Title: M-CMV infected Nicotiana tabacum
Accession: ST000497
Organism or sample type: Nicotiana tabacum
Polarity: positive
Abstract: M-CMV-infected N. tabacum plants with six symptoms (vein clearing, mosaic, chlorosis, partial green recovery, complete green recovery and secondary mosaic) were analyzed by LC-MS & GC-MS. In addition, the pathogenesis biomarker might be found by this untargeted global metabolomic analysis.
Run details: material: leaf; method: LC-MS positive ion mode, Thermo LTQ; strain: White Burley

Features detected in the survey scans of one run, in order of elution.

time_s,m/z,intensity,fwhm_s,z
302,941.9,1.7e4,2,-
302,934.8,1.6e4,2,-
302,506.7,1.3e4,4,-
303,314.3,3.2e4,4,-
303,251.2,3.2e4,3,-
303,334.3,3.0e4,3,-
303,412.3,1.5e4,4,-
303,669.9,1.5e4,3,-
303,327.4,5.5e4,1,-
303,359.5,5.4e4,2,-
303,465.1,3.6e4,2,1
303,464.1,3.3e4,2,-
303,448.4,2.9e4,2,-
303,447.3,2.8e4,2,-
303,711.4,2.7e4,1,-
303,313.2,2.3e4,4,-
303,449.4,2.0e4,2,-
303,478.4,1.8e4,6,-
303,707.5,1.5e4,2,-
303,470.4,1.4e4,2,-
303,706.5,1.3e4,3,-
303,332.6,5.1e4,3,-
303,952.2,1.6e4,4,-
303,483.5,1.6e4,2,-
303,422.4,1.2e4,7,-
304,298.5,4.1e4,2,-
304,437.4,3.1e4,2,-
304,643.5,2.8e4,4,-
304,878.4,1.9e4,6,-
304,480.5,1.8e4,3,-
304,903.7,1.6e4,4,-
304,639.4,1.5e4,5,-
304,467.3,1.4e4,6,-
304,286.5,4.5e4,5,-
304,599.6,2.0e4,8,-
304,277.2,2.0e4,2,-
304,429.2,1.4e4,8,-
304,444.6,1.3e4,3,-
305,312.2,6.1e4,2,-
305,275.3,3.3e4,3,-
